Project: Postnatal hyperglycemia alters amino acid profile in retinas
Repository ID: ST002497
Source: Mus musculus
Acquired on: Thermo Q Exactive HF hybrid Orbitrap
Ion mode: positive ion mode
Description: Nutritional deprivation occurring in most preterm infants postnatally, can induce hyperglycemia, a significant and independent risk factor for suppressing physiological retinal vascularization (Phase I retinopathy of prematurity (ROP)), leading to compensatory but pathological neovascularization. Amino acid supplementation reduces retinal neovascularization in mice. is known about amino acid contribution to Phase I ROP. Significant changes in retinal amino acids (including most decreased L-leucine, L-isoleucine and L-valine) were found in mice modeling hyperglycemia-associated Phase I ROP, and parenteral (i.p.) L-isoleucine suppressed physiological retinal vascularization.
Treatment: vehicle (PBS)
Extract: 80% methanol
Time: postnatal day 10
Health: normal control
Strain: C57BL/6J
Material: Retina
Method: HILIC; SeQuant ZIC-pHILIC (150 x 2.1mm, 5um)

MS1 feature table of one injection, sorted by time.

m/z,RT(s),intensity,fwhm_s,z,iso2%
237.052,531,2.6e4,18,-,-
275.149,531,2.5e4,11,-,-
260.196,531,2.4e4,15,-,-
176.128,533,1.3e5,15,1,-
244.079,533,8.7e4,50,1,-
212.038,533,7.1e4,18,-,-
170.052,533,7.1e4,7,-,-
174.050,533,5.5e4,10,-,-
310.114,533,3.8e4,18,-,-
373.138,533,3.7e4,16,-,-
188.054,533,3.6e4,16,-,-
206.102,533,3.1e4,14,-,-
235.985,533,2.5e4,12,-,-
227.113,533,2.3e4,18,-,-
208.056,534,3.7e4,21,-,-
124.126,535,1.6e5,12,-,-
202.042,535,1.2e5,18,-,-
192.074,535,7.5e4,28,-,-
130.113,535,7.4e4,11,-,-
113.035,535,5.9e4,15,-,-
196.063,535,4.4e4,16,-,-
89.108,535,3.5e4,68,-,-
356.217,535,3.3e4,15,-,-
301.111,537,7.7e4,11,-,-
171.089,537,4.5e4,18,-,-
122.093,537,3.9e4,8,-,-
109.076,537,3.9e4,26,-,-
261.144,537,3.0e4,23,-,-
233.987,537,2.6e4,18,-,-
77.104,537,2.4e4,14,-,-
100.095,537,2.3e4,14,-,-
116.093,538,1.3e5,8,-,-
140.068,538,4.8e4,15,-,-
270.144,538,4.6e4,20,-,-
307.124,538,3.8e4,14,-,-
284.184,538,3.6e4,15,-,-
116.048,540,1.8e5,4,-,-
159.113,540,1.4e5,14,-,-
168.064,540,7.7e4,15,-,-
212.149,540,6.8e4,5,-,-
170.132,540,6.3e4,15,-,-
165.126,540,5.8e4,15,-,-
329.174,540,4.7e4,14,-,-
76.089,540,4.3e4,12,-,-
192.123,540,4.0e4,21,-,-
125.090,540,2.9e4,18,-,-
611.154,540,2.7e4,8,-,-
328.062,541,1.9e5,16,1,-
124.075,541,1.6e5,11,-,-
310.176,541,1.2e5,16,-,-
72.070,541,7.6e4,7,-,-
285.095,541,6.3e4,16,-,-
96.081,541,6.0e4,16,-,-
146.165,541,5.1e4,84,-,-
876.518,541,3.0e4,11,-,-
172.096,541,2.9e4,15,-,-
257.152,541,2.9e4,26,-,-
152.023,541,2.5e4,9,-,-
388.072,541,2.1e4,12,-,-
589.172,542,1.9e5,13,1,-
115.051,542,1.5e5,13,-,-
130.159,542,1.2e5,28,-,-
194.084,542,9.4e4,17,-,-
291.069,542,9.1e4,5,-,-
517.168,542,8.8e4,18,-,-
307.078,542,8.4e4,23,-,-
273.108,542,2.4e4,22,-,-
433.331,542,2.2e4,8,-,-
495.186,542,2.1e4,8,-,-
347.107,543,1.5e5,18,1,-
164.074,543,7.4e4,15,-,-
347.094,543,5.9e4,31,-,-
103.033,543,5.2e4,15,-,-
238.086,543,4.5e4,20,-,-
567.190,543,3.6e4,10,-,-
225.034,543,2.2e4,15,-,-
217.154,545,1.4e5,13,-,-
147.047,545,6.6e4,15,-,-
284.186,545,3.5e4,8,-,-
306.179,545,3.3e4,18,-,-
284.013,545,3.0e4,7,-,-
174.160,546,8.5e4,19,-,-
299.095,546,2.4e4,9,-,-
83.075,546,2.3e4,37,-,-
279.100,548,1.2e5,14,-,-
155.042,548,6.0e4,11,-,-
218.113,548,4.3e4,28,-,-
222.815,548,3.3e4,13,-,-
329.155,548,2.8e4,27,-,-
399.162,549,1.5e5,13,1,-
116.024,549,9.4e4,8,-,-
90.056,549,8.2e4,21,-,-
215.139,549,6.4e4,23,-,-
187.107,549,4.9e4,18,-,-
224.058,549,4.7e4,18,-,-
111.092,549,4.5e4,26,-,-
405.176,549,4.2e4,11,-,-
206.041,549,3.3e4,15,-,-
265.998,549,3.1e4,11,-,-
251.075,549,2.5e4,12,-,-
200.027,550,1.1e5,11,-,-
163.053,550,7.4e4,38,-,-
297.079,550,5.2e4,12,-,-
116.417,550,5.2e4,7,-,-
123.040,550,3.9e4,27,-,-
121.987,550,3.4e4,14,-,-
371.122,550,3.3e4,15,-,-
301.083,550,2.9e4,11,-,-
354.202,550,2.9e4,15,-,-
203.139,552,2.0e5,15,-,-
144.066,552,1.2e5,12,-,-
219.019,552,7.1e4,15,-,-
115.725,552,6.0e4,19,-,-
98.061,552,5.0e4,16,-,-
74.073,552,4.4e4,7,-,-
164.981,552,2.6e4,68,-,-
100.531,552,2.4e4,15,-,-
115.728,553,8.6e4,10,-,-
70.055,553,8.3e4,15,-,-
116.415,553,7.3e4,14,-,-
253.115,553,6.2e4,8,-,-
161.100,553,4.1e4,18,-,-
259.129,553,3.8e4,10,-,-
875.917,553,3.7e4,17,-,-
235.036,553,2.5e4,8,-,-
71.063,553,2.3e4,11,-,-
228.195,553,2.2e4,18,-,-
237.147,555,2.5e5,12,-,-
163.111,555,1.7e5,18,-,-
244.094,555,1.7e5,14,-,-
333.172,555,1.1e5,21,-,-
166.048,555,9.0e4,12,-,-
243.161,555,6.8e4,8,-,-
194.048,555,5.8e4,12,-,-
266.076,555,4.8e4,8,-,-
303.093,555,3.3e4,10,-,-
75.088,555,2.8e4,12,-,-
117.097,556,1.4e5,8,-,-
152.070,556,4.1e4,18,-,-
221.017,556,3.0e4,16,-,-
213.094,556,2.8e4,30,-,-
341.108,556,2.7e4,8,-,-
204.142,556,2.6e4,14,-,-
226.194,556,2.6e4,21,-,-
227.079,556,2.6e4,15,-,-
182.125,557,1.0e5,7,-,-
115.980,557,9.8e4,15,-,-
182.035,557,9.5e4,8,-,-
116.052,557,8.2e4,18,-,-
116.086,557,7.9e4,17,-,-
116.057,557,7.0e4,5,-,-
628.331,557,4.0e4,16,-,-
353.436,557,2.9e4,21,-,-
186.939,557,2.8e4,19,-,-
350.101,557,2.2e4,17,-,-
703.335,559,1.6e5,18,2,-
258.108,559,1.6e5,18,1,-
158.092,559,1.3e5,14,-,-
120.078,559,5.8e4,16,-,-
363.089,559,5.2e4,13,-,-
123.089,559,4.8e4,18,-,-
112.087,559,4.5e4,34,-,-
319.126,559,4.3e4,11,-,-
202.227,559,4.1e4,17,-,-
166.097,559,3.1e4,22,-,-
205.097,559,2.9e4,16,-,-
87.092,559,2.4e4,20,-,-
211.105,560,2.2e5,11,-,-
222.814,560,5.4e4,11,-,-
114.055,560,5.0e4,23,-,-
544.164,560,4.6e4,7,-,-
297.144,560,3.6e4,12,-,-
445.164,560,3.6e4,41,-,-
447.159,560,2.3e4,20,-,-
126.066,561,6.3e4,16,-,-
711.848,561,4.5e4,17,-,-
158.100,561,3.5e4,19,-,-
167.060,561,3.1e4,29,-,-
381.180,561,2.9e4,10,-,-
139.119,561,2.8e4,9,-,-
83.047,561,2.4e4,44,-,-
170.132,563,9.7e4,16,-,-
284.135,563,2.7e4,19,-,-
386.140,563,2.7e4,11,-,-
126.103,564,7.7e4,12,-,-
181.946,564,5.4e4,16,-,-
109.076,564,4.6e4,12,-,-
182.214,564,4.4e4,7,-,-
242.019,564,4.0e4,22,-,-
245.089,564,2.1e4,14,-,-
223.107,566,1.5e5,15,-,-
171.089,566,1.0e5,14,-,-
437.133,566,9.5e4,17,-,-
373.182,566,8.5e4,12,-,-
220.037,566,7.1e4,18,-,-
260.058,566,7.1e4,18,-,-
164.070,566,6.2e4,14,-,-
632.156,566,5.5e4,19,-,-
101.070,566,5.2e4,14,-,-
439.128,566,4.9e4,16,-,-
191.111,566,4.4e4,16,-,-
642.184,566,2.8e4,14,-,-
182.763,566,2.5e4,8,-,-
129.092,566,2.4e4,8,-,-
430.104,566,2.4e4,16,-,-
363.154,567,2.3e5,12,1,-
121.065,567,1.7e5,15,-,-
183.078,567,1.6e5,15,-,-
393.169,567,1.2e5,15,1,38
127.076,567,1.1e5,15,-,-
385.136,567,1.0e5,15,-,-
194.084,567,8.8e4,22,-,-
173.081,567,5.9e4,14,-,-
194.112,567,5.8e4,12,-,-
96.069,567,4.9e4,14,-,-
144.096,567,4.2e4,12,-,-
109.065,567,4.0e4,12,-,-
288.203,567,4.0e4,14,-,-
230.121,567,3.8e4,20,-,-
407.118,567,3.7e4,14,-,-
610.175,567,3.7e4,14,-,-
107.049,567,3.5e4,18,-,-
403.196,567,2.9e4,11,-,-
188.070,567,2.7e4,14,-,-
158.154,567,2.7e4,15,-,-
215.094,567,2.3e4,44,-,-
175.058,568,9.6e4,19,-,-
98.078,568,8.6e4,15,-,-
212.039,568,7.3e4,24,-,-
137.060,568,6.0e4,15,-,-
206.081,568,4.8e4,11,-,-
876.118,568,3.8e4,44,-,-
219.134,568,3.6e4,14,-,-
233.134,568,3.2e4,14,-,-
104.052,568,2.2e4,18,-,-
137.073,568,2.1e4,7,-,-
143.081,570,1.7e5,16,-,-
156.074,570,1.1e5,17,-,-
103.055,570,5.0e4,12,-,-
89.108,570,3.9e4,85,-,-
193.094,571,1.4e5,38,-,-
429.100,571,1.3e5,19,-,-
248.124,571,1.3e5,18,-,-
192.156,571,1.0e5,10,-,-
165.092,571,6.7e4,15,-,-
197.164,571,6.2e4,31,-,-
257.153,571,4.8e4,20,-,-
876.318,571,3.5e4,19,-,-
213.094,571,3.4e4,8,-,-
401.101,571,2.8e4,12,-,-
252.077,571,2.6e4,12,-,-
294.181,571,2.4e4,9,-,-
84.045,571,2.2e4,25,-,-
104.090,571,2.1e4,19,-,-
236.072,572,2.4e5,22,-,-
250.050,572,1.9e5,37,-,-
243.095,572,6.1e4,16,-,-
212.040,572,5.7e4,7,-,-
212.152,572,5.7e4,15,-,-
230.095,572,5.3e4,27,-,-
204.086,572,4.9e4,12,-,-
302.081,572,3.5e4,18,-,-
177.087,572,2.9e4,41,-,-
274.092,572,2.7e4,11,-,-
170.067,572,2.6e4,11,-,-
315.158,572,2.2e4,12,-,-
195.074,572,2.2e4,10,-,-
147.113,572,2.1e4,11,-,-
181.008,574,1.4e5,13,-,-
212.150,574,7.1e4,20,-,-
231.145,574,6.5e4,16,-,-
128.071,574,5.2e4,10,-,-
247.128,574,4.3e4,12,-,-
384.064,574,4.2e4,8,-,-
261.121,574,3.3e4,12,-,-
244.190,574,3.0e4,7,-,-
83.075,574,2.5e4,16,-,-
314.084,574,2.3e4,7,-,-
100.076,575,1.7e5,13,-,-
88.076,575,1.4e5,22,-,-
190.143,575,9.0e4,13,-,-
260.197,575,4.8e4,16,-,-
149.023,575,3.1e4,20,-,-
194.117,575,2.7e4,26,-,-
244.129,576,2.2e5,15,-,-
248.027,576,1.7e5,11,-,-
144.065,576,9.2e4,19,-,-
112.051,576,7.6e4,85,-,-
243.108,576,7.6e4,19,-,-
70.066,576,7.2e4,9,-,-
168.063,576,5.7e4,8,-,-
334.139,578,7.5e4,11,-,-
146.165,578,6.0e4,63,-,-
162.067,578,5.1e4,7,-,-
146.092,578,3.4e4,18,-,-
258.054,578,2.8e4,22,-,-
238.099,578,2.7e4,18,-,-
162.001,579,1.9e5,15,-,-
162.082,579,1.3e5,14,-,-
150.077,579,9.2e4,22,-,-
222.816,579,9.2e4,11,-,-
369.213,579,6.8e4,27,-,-
283.116,579,3.6e4,19,-,-
371.113,579,3.5e4,9,-,-
279.256,580,3.8e4,20,-,-
191.164,580,3.8e4,33,-,-
461.631,580,3.6e4,26,-,-
163.133,582,7.9e4,10,-,-
279.253,582,6.1e4,10,-,-
258.119,582,5.5e4,14,-,-
628.322,582,4.7e4,16,-,-
201.123,582,4.5e4,15,-,-
160.096,583,2.2e5,11,-,-
146.085,583,1.5e5,15,-,-
162.681,583,1.4e5,14,-,-
85.029,583,9.1e4,18,-,-
347.094,583,8.0e4,15,-,-
904.798,583,6.1e4,12,-,-
353.433,583,5.5e4,14,-,-
186.939,583,5.0e4,16,-,-
78.268,583,5.0e4,12,-,-
628.332,583,4.5e4,18,-,-
123.041,583,4.1e4,36,-,-
240.142,583,3.8e4,18,-,-
142.948,583,3.7e4,73,-,-
69.813,583,3.2e4,14,-,-
142.086,583,3.1e4,34,-,-
100.530,583,3.1e4,18,-,-
130.050,583,3.0e4,24,-,-
151.061,583,2.7e4,15,-,-
161.546,584,1.4e5,15,2,-
162.684,584,1.3e5,14,-,-
148.097,584,9.6e4,30,-,-
162.362,584,9.5e4,11,-,-
97.992,584,8.4e4,14,-,-
574.094,584,6.3e4,13,-,-
157.080,584,6.1e4,15,-,-
166.086,584,5.6e4,38,-,-
400.887,584,4.9e4,18,-,-
133.843,584,4.6e4,15,-,-
100.531,584,4.2e4,12,-,-
218.936,584,3.6e4,16,-,-
256.059,584,3.5e4,22,-,-
88.357,584,3.3e4,15,-,-
161.542,586,1.5e5,11,2,-
162.685,586,1.2e5,12,-,-
168.946,586,1.2e5,22,-,-
161.862,586,9.5e4,14,-,-
161.130,586,7.6e4,11,-,-
180.044,586,6.7e4,32,-,-
904.785,586,6.3e4,12,-,-
461.624,586,6.1e4,19,-,-
234.917,586,5.9e4,18,-,-
226.196,586,5.0e4,16,-,-
332.075,586,4.2e4,12,-,-
91.030,586,3.1e4,11,-,-
269.039,587,2.0e5,13,-,-
291.021,587,1.3e5,13,-,-
344.090,587,7.3e4,25,-,-
277.089,587,6.3e4,18,-,-
101.060,587,5.2e4,10,-,-
87.045,587,3.6e4,19,-,-
106.087,587,3.2e4,56,-,-
115.406,587,2.9e4,14,-,-
133.844,587,2.8e4,7,-,-
155.154,589,1.4e5,27,-,-
396.916,589,2.5e4,18,-,-
144.102,590,1.3e5,14,-,-
134.118,590,5.2e4,58,-,-
137.984,590,4.0e4,24,-,-
235.913,590,3.4e4,8,-,-
213.094,590,3.1e4,7,-,-
83.075,590,2.4e4,11,-,-
259.092,591,1.6e5,11,-,-
162.140,591,9.8e4,18,-,-
144.927,591,4.2e4,22,-,-
202.921,591,3.7e4,9,-,-
219.026,591,3.2e4,18,-,-
248.061,591,2.8e4,4,-,-
103.956,591,2.2e4,9,-,-
129.066,593,1.4e5,14,-,-
407.110,593,9.8e4,12,-,-
176.092,593,6.7e4,8,-,-
130.967,593,5.6e4,181,-,-
244.079,593,5.4e4,22,-,-
164.067,593,5.2e4,18,-,-
270.119,593,5.2e4,16,-,-
350.101,593,5.1e4,12,-,-
106.972,593,4.1e4,26,-,-
225.034,593,4.1e4,13,-,-
194.117,593,3.3e4,11,-,-
279.159,593,3.3e4,55,-,-
274.187,593,3.1e4,11,-,-
876.318,593,3.0e4,9,-,-
105.103,593,2.8e4,12,-,-
244.190,593,2.3e4,48,-,-
343.234,593,2.3e4,9,-,-
254.069,593,2.1e4,15,-,-
197.089,594,1.5e5,12,-,-
188.035,594,1.1e5,11,-,-
